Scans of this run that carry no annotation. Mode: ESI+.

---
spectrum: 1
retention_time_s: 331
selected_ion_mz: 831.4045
moz: [505.211, 184.156, 353.196, 507.210, 336.168, 506.215, 201.181, 170.048, 831.401, 508.207, 338.168, 319.141, 159.161, 172.043, 209.151, 354.200, 355.191, 167.128, 311.171, 337.170, 488.193, 509.205, 195.045, 361.163, 321.135, 490.182, 471.160, 378.189, 214.255, 226.180, 202.181, 320.141, 168.133, 341.267, 125.104, 296.155]
intensity: [100, 85, 82, 75, 58, 48, 45, 40, 39, 22, 19, 17, 15, 12, 12, 12, 12, 11, 11, 11, 11, 9, 8, 7, 7, 7, 7, 7, 5, 5, 5, 5, 5, 5, 4, 4]

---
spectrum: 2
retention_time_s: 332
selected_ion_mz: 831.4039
moz: [505.211, 336.170, 507.210, 184.155, 353.196, 201.182, 831.408, 506.211, 338.169, 170.046, 319.143, 508.207, 355.195, 167.130, 159.158, 209.150, 354.196, 337.171, 509.204, 172.044, 488.182, 311.174, 321.138, 142.133, 195.042, 490.181, 361.162, 226.177, 171.048, 320.144, 491.189, 125.105, 339.174, 471.151, 197.037, 378.195]
intensity: [100, 69, 67, 60, 56, 37, 32, 30, 27, 26, 25, 21, 20, 20, 17, 12, 12, 11, 11, 11, 10, 9, 9, 8, 7, 7, 7, 6, 5, 5, 5, 5, 5, 4, 4, 3]

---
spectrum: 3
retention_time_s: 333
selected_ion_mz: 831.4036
moz: [505.210, 336.170, 201.182, 184.155, 507.207, 170.048, 353.195, 506.217, 831.405, 319.141, 338.165, 488.185, 355.192, 337.173, 167.130, 159.159, 311.175, 354.200, 172.045, 195.041, 490.176, 125.105, 508.211, 226.178, 509.204, 209.151, 294.146, 473.157, 489.185, 185.154, 471.161, 142.132, 153.020, 320.142, 321.145, 339.175]
intensity: [100, 74, 54, 51, 49, 45, 43, 29, 21, 21, 18, 17, 17, 12, 12, 11, 11, 11, 10, 9, 9, 8, 7, 7, 7, 7, 7, 6, 5, 5, 5, 4, 4, 4, 4, 4]

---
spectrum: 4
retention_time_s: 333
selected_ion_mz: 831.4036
moz: [505.210, 336.171, 507.207, 184.155, 353.196, 170.047, 201.182, 831.406, 167.129, 506.214, 338.164, 508.212, 319.143, 488.184, 337.173, 355.196, 311.173, 490.182, 354.198, 159.160, 509.201, 172.045, 209.150, 195.045, 185.163, 226.178, 142.134, 471.152, 339.165, 361.169, 202.184, 294.149, 320.147, 321.139, 473.153, 378.196]
intensity: [100, 64, 56, 50, 42, 34, 32, 30, 21, 20, 14, 14, 14, 13, 13, 9, 8, 8, 8, 7, 6, 6, 5, 5, 4, 4, 4, 4, 4, 4, 3, 3, 3, 3, 3, 3]

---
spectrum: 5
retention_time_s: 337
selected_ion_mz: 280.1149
moz: [280.116, 224.059, 170.049, 204.108, 153.020, 184.157, 226.059, 142.135, 195.040, 155.020, 177.101, 225.060, 172.041, 180.014, 113.003, 128.022, 111.085, 169.094, 95.050, 193.107, 205.110, 101.116, 167.121, 263.205, 83.087, 151.010, 217.095, 230.209, 238.169, 150.106, 171.050, 154.020, 277.117, 126.012, 160.074, 117.068]
intensity: [100, 86, 64, 46, 33, 26, 20, 18, 17, 17, 14, 12, 10, 10, 9, 8, 8, 8, 7, 7, 7, 7, 7, 7, 6, 6, 6, 6, 6, 6, 6, 6, 6, 5, 5, 5]

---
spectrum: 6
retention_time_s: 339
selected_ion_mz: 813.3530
moz: [505.212, 184.156, 813.358, 336.168, 201.182, 353.197, 170.047, 159.159, 753.323, 251.180, 167.129, 506.223, 142.135, 294.148, 754.342, 811.370, 172.043, 633.276, 253.107, 471.160, 254.102, 810.399, 207.118, 337.176, 354.204, 453.220, 361.163, 320.145, 761.682, 803.463, 125.105, 488.185, 311.192, 338.177, 355.182, 487.217]
intensity: [100, 73, 59, 51, 47, 36, 30, 21, 19, 18, 15, 13, 12, 12, 11, 10, 10, 10, 10, 8, 8, 8, 8, 7, 7, 6, 6, 6, 6, 6, 5, 5, 5, 5, 5, 5]

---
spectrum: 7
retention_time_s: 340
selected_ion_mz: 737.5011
moz: [737.504, 253.110, 254.105, 170.051, 734.402, 735.489, 297.192, 197.129, 281.119, 631.383, 296.271, 117.090, 646.414, 239.237, 176.130, 210.110, 734.548, 143.081, 170.025, 184.154, 79.053, 153.021, 197.032, 575.273, 599.312, 621.322, 657.312, 251.930, 640.383, 733.534, 191.139, 281.247, 735.341]
intensity: [100, 8, 7, 3, 3, 3, 2, 2, 2, 2, 2, 1, 1, 1, 1, 1, 1, 1, 1, 1, 1, 1, 1, 1, 1, 1, 1, 1, 1, 1, 1, 1, 1]

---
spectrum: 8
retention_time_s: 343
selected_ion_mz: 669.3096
moz: [669.311, 667.329, 609.291, 549.269, 607.296, 287.200, 610.288, 227.177, 489.248, 547.287, 199.150, 606.290, 131.071, 545.279, 488.269, 369.207, 254.108, 430.225, 367.221, 666.890, 639.714, 326.146, 608.273, 608.319, 145.098, 81.072, 487.235, 153.023, 343.267, 603.719, 107.090, 253.111, 257.192, 121.099, 187.109, 643.694]
intensity: [100, 75, 29, 14, 13, 11, 11, 9, 9, 9, 8, 7, 7, 6, 6, 6, 6, 6, 5, 5, 5, 5, 5, 5, 5, 4, 4, 4, 4, 4, 4, 4, 4, 4, 4, 4]

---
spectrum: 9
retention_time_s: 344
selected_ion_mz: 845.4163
moz: [505.208, 336.172, 353.197, 507.205, 184.156, 170.048, 201.182, 845.421, 338.166, 506.214, 319.141, 508.213, 159.160, 355.195, 167.129, 337.169, 354.197, 488.187, 172.044, 321.140, 311.172, 490.181, 153.023, 253.108, 195.047, 202.181, 125.105, 471.162, 509.201, 185.153, 339.170, 473.157, 171.054, 197.039, 254.107, 378.190]
intensity: [100, 80, 65, 51, 47, 32, 31, 29, 27, 26, 24, 18, 17, 16, 13, 12, 12, 12, 11, 9, 9, 8, 7, 7, 7, 6, 6, 6, 6, 5, 5, 5, 5, 4, 4, 4]

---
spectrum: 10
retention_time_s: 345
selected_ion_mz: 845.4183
moz: [505.210, 507.207, 336.169, 184.155, 353.198, 506.214, 845.418, 170.047, 201.182, 319.143, 508.214, 167.127, 159.158, 338.165, 355.196, 488.181, 337.176, 509.204, 490.183, 354.198, 253.111, 185.155, 209.148, 171.050, 471.157, 172.045, 356.202, 321.142, 202.185, 843.403, 294.147, 313.177, 311.174, 195.038, 197.042, 226.176]
intensity: [100, 60, 48, 44, 32, 27, 26, 24, 24, 12, 12, 12, 11, 8, 8, 7, 6, 6, 6, 5, 5, 5, 5, 4, 4, 4, 3, 3, 3, 3, 3, 3, 3, 2, 2, 2]

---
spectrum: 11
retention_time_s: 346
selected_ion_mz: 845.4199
moz: [505.211, 507.206, 336.169, 184.155, 353.195, 845.421, 506.213, 201.180, 170.047, 338.165, 167.129, 508.212, 319.141, 488.179, 337.174, 355.193, 509.203, 159.159, 195.043, 311.179, 172.042, 471.158, 490.188, 294.150, 254.107, 142.133, 320.147, 209.148, 354.202, 321.137, 253.111, 361.165, 378.194, 491.193, 171.049, 237.067]
intensity: [100, 48, 44, 30, 28, 23, 23, 18, 17, 13, 13, 12, 7, 7, 7, 6, 6, 5, 5, 5, 5, 4, 4, 4, 3, 3, 3, 3, 3, 3, 3, 3, 3, 3, 2, 2]

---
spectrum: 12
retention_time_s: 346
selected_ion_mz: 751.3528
moz: [751.356, 254.107, 253.106, 170.046, 172.045, 691.338, 692.346, 511.273, 177.101, 144.077, 571.293, 650.473, 631.294, 419.224, 513.289, 748.919, 542.192, 228.135, 671.490, 175.123, 399.278, 749.446, 157.098, 455.194, 321.141, 354.184, 118.091, 131.091, 285.846, 491.262, 628.663, 693.344, 194.123, 318.720, 447.289, 671.525]
intensity: [100, 60, 41, 32, 20, 20, 17, 16, 14, 14, 12, 12, 11, 11, 10, 9, 9, 8, 8, 8, 8, 8, 8, 8, 7, 7, 7, 7, 7, 7, 7, 7, 7, 7, 7, 7]

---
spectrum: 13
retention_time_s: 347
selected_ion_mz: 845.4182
moz: [505.210, 336.168, 184.155, 507.209, 353.195, 170.047, 201.182, 845.414, 319.142, 506.213, 338.167, 355.192, 167.131, 337.173, 508.211, 172.047, 185.161, 311.172, 490.182, 488.187, 354.202, 159.161, 209.150, 471.153, 320.146, 509.204, 294.149, 321.146, 254.106, 202.183, 473.167, 142.133, 313.173, 171.055, 226.176, 184.130]
intensity: [100, 81, 58, 56, 52, 40, 39, 34, 29, 28, 24, 20, 17, 17, 14, 13, 10, 9, 8, 8, 8, 7, 7, 7, 6, 6, 6, 6, 5, 5, 4, 4, 4, 3, 3, 3]

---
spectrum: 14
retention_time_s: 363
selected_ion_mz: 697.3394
moz: [697.345, 695.364, 637.320, 694.354, 575.321, 517.280, 89.060, 635.348, 577.292, 638.322, 253.112, 147.115, 337.209, 457.263, 385.179, 574.342, 694.469, 186.137, 255.209, 636.344, 657.406, 135.117, 243.139, 375.207, 397.233, 576.327, 692.418, 133.083, 634.099, 131.067, 397.471, 271.134, 315.188, 289.170, 160.121, 317.193]
intensity: [100, 50, 17, 14, 10, 9, 9, 9, 8, 7, 7, 6, 5, 5, 5, 5, 5, 5, 5, 4, 4, 4, 4, 4, 4, 4, 4, 3, 3, 3, 3, 3, 3, 3, 3, 3]

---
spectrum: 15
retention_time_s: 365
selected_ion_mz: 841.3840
moz: [841.385, 505.210, 336.169, 184.155, 170.047, 353.194, 506.213, 201.182, 319.144, 488.183, 781.357, 279.207, 839.431, 253.107, 159.161, 507.217, 254.106, 721.336, 337.170, 167.126, 185.156, 354.202, 195.042, 782.369, 541.272, 338.168, 471.158, 125.109, 172.042, 311.184, 147.116, 142.137, 378.188, 339.224, 361.166, 280.214]
intensity: [100, 91, 47, 43, 25, 24, 19, 19, 17, 16, 13, 11, 10, 10, 9, 9, 7, 6, 6, 6, 6, 6, 6, 6, 6, 5, 5, 4, 4, 4, 4, 4, 4, 4, 4, 3]

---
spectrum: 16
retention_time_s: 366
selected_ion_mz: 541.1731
moz: [253.109, 254.108, 170.047, 177.102, 184.155, 255.107, 172.044, 153.021, 505.207, 319.146, 336.172, 125.106, 171.051, 101.093, 155.017, 178.101, 167.128, 201.181, 195.045, 128.025, 507.201, 142.131, 89.059, 538.270, 539.320, 133.084, 321.139, 185.161, 159.156, 539.280, 338.171, 490.802, 130.023, 151.061, 538.349, 253.049]
intensity: [100, 75, 33, 20, 13, 12, 12, 12, 5, 5, 5, 5, 5, 5, 5, 4, 4, 4, 4, 3, 3, 3, 3, 3, 2, 2, 2, 2, 2, 2, 1, 1, 1, 1, 1, 1]

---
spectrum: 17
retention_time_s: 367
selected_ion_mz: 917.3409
moz: [577.134, 578.138, 193.048, 149.023, 579.138, 385.092, 219.063, 253.107, 344.303, 913.465, 170.042, 278.284, 580.142, 117.067, 225.165, 359.083, 558.331, 423.284, 507.209, 533.106, 595.131, 368.151, 255.108, 873.687, 237.078, 150.042, 176.151, 235.150, 377.253, 914.444, 858.901]
intensity: [100, 34, 12, 10, 7, 5, 3, 3, 2, 2, 2, 2, 2, 2, 2, 2, 2, 1, 1, 1, 1, 1, 1, 1, 1, 1, 1, 1, 1, 1, 1]

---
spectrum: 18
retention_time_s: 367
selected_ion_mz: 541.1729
moz: [253.109, 254.108, 170.047, 177.101, 172.045, 184.155, 255.108, 153.021, 336.172, 178.100, 155.020, 538.267, 319.146, 125.105, 195.044, 167.128, 142.131, 101.093, 338.169, 505.211, 171.054, 159.161, 209.150, 507.213, 353.200, 320.145, 321.143, 133.085, 154.023, 201.182, 539.306, 178.015, 481.269, 173.055, 130.024]
intensity: [100, 60, 37, 17, 12, 11, 10, 10, 7, 6, 5, 3, 3, 3, 3, 3, 3, 2, 2, 2, 2, 2, 2, 2, 2, 2, 1, 1, 1, 1, 1, 1, 1, 1, 1]

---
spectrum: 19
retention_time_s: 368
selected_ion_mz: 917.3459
moz: [577.135, 578.139, 193.050, 149.023, 385.087, 579.139, 253.106, 577.077, 344.310, 194.050, 254.119, 242.283, 353.194, 170.046, 578.082, 308.279, 360.087, 914.617, 915.587, 914.524, 336.163, 498.291, 913.628, 914.470, 191.069, 378.245, 915.428, 141.075, 156.849, 219.093, 373.201, 635.025, 914.416, 142.131, 424.298, 686.909]
intensity: [100, 27, 11, 11, 8, 8, 7, 5, 3, 3, 3, 3, 2, 2, 2, 2, 2, 2, 2, 2, 2, 2, 1, 1, 1, 1, 1, 1, 1, 1, 1, 1, 1, 1, 1, 1]

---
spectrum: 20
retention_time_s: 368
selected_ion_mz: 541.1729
moz: [253.109, 254.107, 170.047, 177.103, 153.020, 184.154, 255.108, 172.044, 319.142, 178.100, 336.170, 505.212, 167.128, 125.106, 338.169, 539.326, 506.218, 195.045, 171.049, 539.295, 507.202, 89.059, 142.134, 155.018, 538.329, 245.097, 201.183, 197.036, 133.084, 337.179, 353.191, 101.096, 85.100, 179.998, 478.286, 321.142]
intensity: [100, 70, 40, 21, 10, 10, 8, 8, 7, 7, 6, 6, 6, 5, 4, 4, 4, 4, 3, 3, 3, 2, 2, 2, 2, 2, 2, 2, 2, 2, 2, 1, 1, 1, 1, 1]

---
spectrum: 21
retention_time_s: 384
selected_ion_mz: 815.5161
moz: [815.514, 811.558, 812.568, 89.060, 729.406, 811.410, 133.087, 247.203, 253.108, 730.402, 170.047, 812.428, 813.508, 254.105, 292.225, 200.100, 291.233, 375.199, 813.010, 177.111, 813.581, 134.090, 505.206, 567.312, 753.397, 813.392, 813.442, 353.189, 288.155, 199.092, 336.168, 743.417, 813.783, 300.286, 201.177, 287.148]
intensity: [100, 5, 3, 3, 3, 2, 2, 2, 1, 1, 1, 1, 1, 1, 1, 1, 1, 1, 1, 1, 1, 1, 1, 1, 1, 1, 1, 1, 1, 1, 1, 1, 1, 1, 1, 1]

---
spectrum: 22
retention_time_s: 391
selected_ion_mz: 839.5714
moz: [839.572, 835.620, 836.624, 133.084, 177.113, 253.110, 837.639, 89.059]
intensity: [100, 5, 4, 1, 1, 1, 1, 1]

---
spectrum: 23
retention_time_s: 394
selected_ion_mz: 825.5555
moz: [825.556, 823.409, 821.606, 822.609, 253.109, 177.111, 89.059, 133.084, 823.611, 763.376, 523.304, 823.534, 643.335]
intensity: [100, 6, 4, 3, 1, 1, 1, 1, 1, 1, 1, 1, 1]

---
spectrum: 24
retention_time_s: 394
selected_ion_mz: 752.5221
moz: [752.522, 748.569, 254.106]
intensity: [100, 2, 1]

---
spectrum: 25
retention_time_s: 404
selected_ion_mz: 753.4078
moz: [751.520, 753.406, 751.425, 693.385, 253.110, 513.315, 453.296, 133.083, 691.406, 633.358, 573.333, 634.373, 312.272, 750.493, 574.349, 109.102, 694.389, 170.045, 514.324, 166.091, 242.284, 171.117, 131.086, 123.119, 571.382, 393.270, 121.099, 173.132, 695.397, 750.945, 204.144, 95.087, 265.175, 673.401, 750.109, 344.217]
intensity: [100, 67, 19, 16, 8, 6, 6, 6, 6, 5, 4, 4, 4, 3, 3, 3, 3, 3, 3, 3, 3, 3, 3, 2, 2, 2, 2, 2, 2, 2, 2, 2, 2, 2, 2, 2]

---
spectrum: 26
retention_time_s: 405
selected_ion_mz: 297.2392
moz: [297.238, 281.253, 141.130, 97.064, 109.097, 189.058, 295.178, 111.083, 137.099, 137.120, 133.073, 206.096, 81.066, 95.079, 268.305, 279.286, 97.103, 263.234, 235.241, 239.207, 135.119, 240.238, 279.228, 236.243, 266.281, 177.159, 217.196, 161.135, 183.168, 253.251]
intensity: [100, 12, 10, 8, 8, 8, 7, 6, 6, 6, 5, 5, 5, 5, 5, 5, 5, 5, 4, 4, 4, 4, 4, 4, 4, 4, 4, 3, 3, 3]

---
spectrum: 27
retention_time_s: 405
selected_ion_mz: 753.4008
moz: [753.405, 751.518, 693.386, 751.425, 633.369, 513.319, 573.341, 694.391, 750.417, 453.296, 133.086, 574.341, 253.105, 177.112, 514.330, 750.470, 135.113, 173.129, 254.106, 117.070, 515.316, 89.059, 634.361, 691.406, 692.425, 672.405, 749.412, 749.471, 631.382, 750.106, 243.149, 695.369, 750.147, 157.124, 371.307, 87.040]
intensity: [100, 82, 18, 17, 11, 9, 8, 6, 4, 4, 4, 4, 3, 3, 3, 3, 3, 2, 2, 2, 2, 2, 2, 2, 2, 2, 2, 2, 2, 2, 2, 2, 2, 2, 2, 1]

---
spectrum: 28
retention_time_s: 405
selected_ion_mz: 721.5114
moz: [721.507, 89.060, 719.461, 177.107, 719.070, 718.458, 719.511, 695.407, 719.388, 665.349, 159.115, 717.558, 253.109, 243.149, 483.314, 718.943, 291.241, 232.133, 265.158, 268.722, 485.291, 719.941, 133.084, 663.381, 718.556, 341.280, 342.291, 412.283, 545.338, 623.701, 718.744, 365.938, 423.309, 493.268, 178.118, 337.172]
intensity: [100, 4, 3, 3, 2, 2, 2, 2, 2, 2, 2, 2, 2, 2, 2, 2, 2, 2, 2, 2, 2, 2, 1, 1, 1, 1, 1, 1, 1, 1, 1, 1, 1, 1, 1, 1]

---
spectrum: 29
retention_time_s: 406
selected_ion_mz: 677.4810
moz: [677.482, 619.344, 254.108, 675.395, 674.543, 674.406, 675.529, 89.058, 675.456, 439.285, 177.114, 133.085, 499.317, 253.112, 675.906, 357.288, 175.096, 221.130, 675.347, 674.883, 620.360, 173.045, 247.198, 537.355, 559.329, 253.151, 559.289, 674.453, 147.112, 259.209, 561.346, 649.415, 102.955, 144.075, 513.767, 597.363]
intensity: [100, 3, 3, 3, 3, 3, 3, 3, 2, 2, 2, 2, 2, 2, 2, 2, 2, 2, 2, 2, 1, 1, 1, 1, 1, 1, 1, 1, 1, 1, 1, 1, 1, 1, 1, 1]

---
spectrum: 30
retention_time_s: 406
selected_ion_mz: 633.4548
moz: [633.455, 631.435, 630.397, 177.106, 254.109, 170.045, 631.380, 473.290, 557.331, 257.228, 89.057, 133.086, 175.099, 407.200, 97.107, 309.188, 498.314, 629.429, 273.215, 95.088, 131.070, 315.275, 577.339, 582.307, 255.108, 624.930, 491.793, 510.334, 478.301, 121.061, 127.112, 410.991, 297.253, 627.397, 117.073, 631.484]
intensity: [100, 5, 4, 4, 3, 3, 3, 3, 3, 2, 2, 2, 2, 2, 2, 2, 2, 2, 2, 2, 2, 1, 1, 1, 1, 1, 1, 1, 1, 1, 1, 1, 1, 1, 1, 1]

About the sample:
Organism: Homo sapiens
Mass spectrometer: maXis impact HD
Preparation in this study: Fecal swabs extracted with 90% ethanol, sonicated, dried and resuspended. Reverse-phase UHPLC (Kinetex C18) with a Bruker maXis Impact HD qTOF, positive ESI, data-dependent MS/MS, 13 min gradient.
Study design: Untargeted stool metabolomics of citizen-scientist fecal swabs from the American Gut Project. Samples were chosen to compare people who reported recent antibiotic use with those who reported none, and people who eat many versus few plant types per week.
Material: stool (fecal swab)
Method: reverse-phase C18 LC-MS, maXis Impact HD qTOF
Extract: 90% ethanol-water
Study: American Gut Phase 1 - Metabolomics
